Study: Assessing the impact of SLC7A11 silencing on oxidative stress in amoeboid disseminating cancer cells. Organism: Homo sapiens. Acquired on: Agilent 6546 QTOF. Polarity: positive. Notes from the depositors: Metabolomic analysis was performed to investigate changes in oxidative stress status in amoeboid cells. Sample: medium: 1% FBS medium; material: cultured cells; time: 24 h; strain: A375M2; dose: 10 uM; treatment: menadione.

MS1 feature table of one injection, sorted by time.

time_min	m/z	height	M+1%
8.47	390.244	6.6e3	-
8.47	727.514	6.0e3	-
8.47	230.888	5.9e3	-
8.47	387.059	5.6e3	-
8.49	116.940	2.8e4	-
8.49	196.915	1.1e4	-
8.49	505.347	1.1e4	-
8.49	710.352	8.5e3	-
8.49	710.504	5.7e3	-
8.49	245.147	5.2e3	-
8.51	828.083	3.1e4	51
8.51	710.073	2.8e4	-
8.51	709.930	2.7e4	-
8.51	827.915	2.3e4	132
8.51	724.505	2.1e4	40
8.51	828.417	2.0e4	-
8.51	709.787	1.7e4	-
8.51	710.216	1.6e4	-
8.51	993.494	1.3e4	-
8.51	295.091	1.2e4	-
8.51	993.696	1.1e4	-
8.51	827.749	1.1e4	71
8.51	993.296	9.1e3	-
8.51	397.215	8.4e3	29
8.51	578.362	8.0e3	34
8.51	541.345	7.1e3	-
8.51	604.787	5.6e3	-
8.51	621.314	5.4e3	-
8.51	645.389	5.3e3	-
8.51	760.481	5.2e3	-
8.52	275.108	1.5e4	19
8.52	709.644	1.0e4	-
8.52	857.405	7.4e3	64
8.52	993.897	7.1e3	-
8.54	298.868	1.4e4	-
8.54	109.942	8.8e3	-
8.54	102.942	6.6e3	-
8.54	126.935	6.4e3	-
8.54	302.890	6.1e3	-
8.54	335.241	5.8e3	-
8.56	102.925	2.9e4	-
8.56	351.241	2.7e4	57
8.56	548.370	1.4e4	67
8.56	438.267	1.1e4	-
8.56	218.888	9.3e3	-
8.56	334.725	8.9e3	47
8.56	565.312	8.9e3	44
8.56	258.880	8.7e3	-
8.56	156.064	7.4e3	-
8.56	460.250	7.1e3	-
8.56	239.965	6.9e3	-
8.56	278.905	6.2e3	-
8.56	869.609	5.2e3	-
8.57	144.101	2.3e4	15
8.57	180.928	1.4e4	-
8.57	469.004	1.1e4	21
8.57	246.932	9.2e3	-
8.57	374.902	8.5e3	-
8.57	450.807	6.7e3	-
8.59	406.783	1.2e4	-
8.59	299.059	1.0e4	-
8.59	218.938	1.0e4	-
8.59	340.743	8.9e3	-
8.59	456.121	5.4e3	-
8.61	209.090	2.7e4	-
8.61	255.095	1.9e4	-
8.61	249.155	1.8e4	-
8.61	293.042	1.4e4	-
8.61	727.794	1.3e4	-
8.61	336.565	1.3e4	80
8.61	456.790	1.2e4	53
8.61	117.930	9.1e3	-
8.61	1051.708	7.7e3	-
8.61	145.048	6.9e3	-
8.61	282.891	6.4e3	-
8.61	577.363	5.5e3	-
8.61	365.916	5.5e3	95
8.62	576.365	2.0e4	75
8.62	202.106	1.9e4	-
8.62	912.572	1.3e4	59
8.62	193.137	1.1e4	-
8.62	645.932	1.0e4	113
8.62	727.937	9.2e3	-
8.62	727.652	9.1e3	-
8.62	1007.679	8.5e3	73
8.62	430.957	8.5e3	74
8.62	1023.503	7.1e3	-
8.62	736.924	6.8e3	-
8.62	237.082	6.4e3	-
8.62	852.582	5.8e3	-
8.62	728.222	5.2e3	-
8.64	824.256	2.9e4	-
8.64	988.705	2.3e4	-
8.64	617.945	2.0e4	41
8.64	295.126	2.0e4	-
8.64	987.704	1.7e4	-
8.64	852.914	1.6e4	58
8.64	852.748	1.5e4	134
8.64	848.924	1.5e4	79
8.64	617.819	1.4e4	77
8.64	992.501	1.4e4	-
8.64	992.702	1.4e4	-
8.64	824.423	1.3e4	-
8.64	848.755	1.2e4	112
8.64	1023.494	1.2e4	-
8.64	829.913	1.2e4	107
8.64	992.299	1.1e4	-
8.64	853.249	1.1e4	-
8.64	995.893	1.0e4	-
8.64	859.240	1.0e4	122
8.64	992.901	9.4e3	-
8.64	711.642	9.3e3	-
8.64	1151.723	9.2e3	67
8.64	1334.881	9.2e3	-
8.64	1023.295	9.2e3	-
8.64	1030.885	8.6e3	-
8.64	856.745	8.2e3	-
8.64	736.636	8.1e3	-
8.64	1023.089	8.1e3	-
8.64	1234.629	7.6e3	201
8.64	824.591	7.6e3	-
8.64	993.103	7.5e3	-
8.64	1031.091	7.0e3	-
8.64	152.069	6.8e3	-
8.64	345.235	6.7e3	-
8.64	731.359	6.5e3	-
8.64	617.695	6.3e3	-
8.64	711.352	6.1e3	-
8.64	995.488	6.0e3	-
8.64	1031.290	5.9e3	-
8.64	711.930	5.7e3	-
8.64	856.919	5.6e3	-
8.64	1028.096	5.5e3	-
8.64	882.247	5.2e3	-
8.64	995.904	5.1e3	-
8.64	995.704	5.1e3	-
8.66	823.255	3.1e4	-
8.66	706.651	2.5e4	-
8.66	618.070	2.5e4	-
8.66	705.791	2.4e4	61
8.66	618.195	1.8e4	-
8.66	643.375	1.6e4	36
8.66	1234.879	1.3e4	-
8.66	408.167	1.3e4	-
8.66	988.904	1.2e4	-
8.66	829.746	9.2e3	168
8.66	1023.698	8.1e3	-
8.66	711.498	7.9e3	-
8.66	1235.381	7.6e3	-
8.66	736.775	7.5e3	-
8.66	853.585	7.2e3	-
8.66	728.080	6.9e3	-
8.66	996.094	6.8e3	54
8.66	293.188	5.4e3	-
8.66	1018.700	5.2e3	-
8.67	598.377	7.5e3	56
8.67	859.067	6.3e3	208
8.67	689.955	5.7e3	103
8.69	868.546	2.3e4	-
8.69	261.142	7.0e3	-
8.69	316.172	6.5e3	-
8.69	1335.886	5.9e3	49
8.71	629.396	2.7e4	43
8.72	450.115	1.3e4	-
8.72	1013.714	1.1e4	-
8.74	242.915	2.0e4	-
8.74	844.428	1.7e4	98
8.74	1013.313	1.3e4	-
8.74	844.260	1.2e4	163
8.74	613.013	1.2e4	-
8.74	461.957	1.2e4	23
8.74	1012.916	1.1e4	60
8.74	310.018	1.1e4	-
8.74	1013.501	9.7e3	-
8.74	138.021	8.6e3	-
8.74	724.083	8.4e3	-
8.74	597.035	8.1e3	-
8.74	844.929	7.9e3	-
8.74	455.941	7.1e3	-
8.74	179.050	6.6e3	-
8.74	390.963	6.1e3	-
8.74	1012.898	6.0e3	-
8.74	214.014	5.9e3	-
8.74	326.866	5.4e3	-
8.76	152.054	2.5e4	-
8.76	377.994	2.2e4	33
8.76	412.859	2.2e4	-
8.76	543.286	2.0e4	26
8.76	122.044	1.5e4	-
8.76	166.016	1.5e4	-
8.76	1013.116	1.2e4	-
8.76	124.060	1.1e4	-
8.76	591.913	1.1e4	-
8.76	515.073	1.1e4	-
8.76	551.043	1.0e4	-
8.76	1013.515	9.8e3	-
8.76	723.941	9.2e3	-
8.76	353.099	8.9e3	-
8.76	136.006	7.9e3	-
8.76	724.372	6.9e3	-
